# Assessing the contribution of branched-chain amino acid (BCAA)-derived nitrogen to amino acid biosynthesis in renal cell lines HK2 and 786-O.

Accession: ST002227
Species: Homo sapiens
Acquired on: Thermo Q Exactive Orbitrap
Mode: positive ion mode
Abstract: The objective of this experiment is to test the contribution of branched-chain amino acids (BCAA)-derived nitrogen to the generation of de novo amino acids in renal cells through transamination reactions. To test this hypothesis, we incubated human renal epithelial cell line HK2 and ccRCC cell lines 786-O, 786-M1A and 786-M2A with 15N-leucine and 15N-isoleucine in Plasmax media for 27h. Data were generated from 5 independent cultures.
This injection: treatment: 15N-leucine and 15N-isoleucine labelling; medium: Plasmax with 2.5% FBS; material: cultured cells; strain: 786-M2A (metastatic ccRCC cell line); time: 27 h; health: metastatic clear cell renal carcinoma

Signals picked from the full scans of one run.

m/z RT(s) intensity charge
275.103 303 1.9e5 -
222.096 303 1.7e5 -
205.109 303 1.2e5 -
187.999 303 1.2e5 -
212.127 303 1.2e5 -
215.138 303 9.5e4 -
205.016 303 9.0e4 -
443.227 304 1.6e5 -
194.102 304 1.4e5 -
212.063 304 1.1e5 -
160.075 304 1.1e5 -
245.149 304 9.5e4 -
215.163 304 9.1e4 -
141.113 305 1.1e6 -
132.080 305 5.8e5 -
416.184 305 5.1e5 1
250.050 305 5.0e5 -
206.094 305 3.4e5 -
409.186 305 2.5e5 -
99.055 305 2.3e5 -
236.072 305 2.3e5 -
475.131 305 2.3e5 -
212.086 305 1.6e5 -
218.092 305 1.6e5 -
170.117 305 1.5e5 -
143.072 305 1.4e5 -
224.112 305 1.4e5 -
189.067 305 1.1e5 -
398.173 305 1.1e5 -
531.096 305 1.1e5 -
173.080 305 1.1e5 -
191.081 305 1.0e5 -
186.112 305 9.9e4 -
147.063 305 9.3e4 -
136.105 305 8.7e4 -
249.060 307 9.8e5 1
130.065 307 3.7e5 -
315.157 307 2.9e5 -
243.052 307 2.9e5 -
175.086 307 1.3e5 -
533.093 307 1.1e5 -
98.984 308 6.1e5 -
144.080 308 5.4e5 1
246.123 308 3.2e5 -
246.094 308 2.8e5 -
188.061 308 2.2e5 -
139.072 308 1.0e5 -
205.063 308 9.8e4 -
216.066 309 5.8e5 -
235.080 309 3.5e5 -
205.105 309 3.1e5 -
445.163 309 2.6e5 -
199.104 309 2.5e5 -
188.077 309 2.0e5 -
142.117 309 1.0e5 -
355.024 310 2.1e5 -
205.068 310 1.6e5 -
182.048 310 1.1e5 -
205.118 310 1.0e5 -
462.145 310 9.8e4 -
188.045 310 9.8e4 -
112.070 310 9.0e4 -
136.075 314 8.9e5 -
236.149 314 8.8e4 -
145.097 314 8.7e4 -
111.117 315 1.1e6 -
277.198 315 1.1e5 -
98.984 317 6.0e5 -
127.050 317 1.9e5 -
127.086 317 1.6e5 -
119.083 318 5.9e5 -
112.050 318 2.9e5 -
266.074 319 2.5e5 -
136.075 322 8.9e5 -
129.102 322 6.4e5 -
217.068 322 3.7e5 -
168.946 322 1.3e5 -
309.203 323 2.2e5 -
247.166 323 1.6e5 -
123.040 323 1.1e5 -
109.101 323 1.0e5 -
350.986 324 9.8e4 -
333.188 324 9.7e4 -
141.113 328 1.1e6 -
88.075 328 6.0e5 -
128.143 328 5.8e5 -
274.909 330 1.3e5 -
316.187 330 1.1e5 -
88.050 331 1.0e5 -
225.134 331 8.8e4 -
136.075 332 8.4e5 -
148.096 332 5.0e5 -
265.137 332 2.2e5 -
159.065 332 9.8e4 -
250.118 334 9.2e4 -
80.131 335 1.1e6 -
183.101 335 8.9e4 -
127.139 337 1.0e6 -
335.157 337 2.8e5 -
105.953 337 1.3e5 -
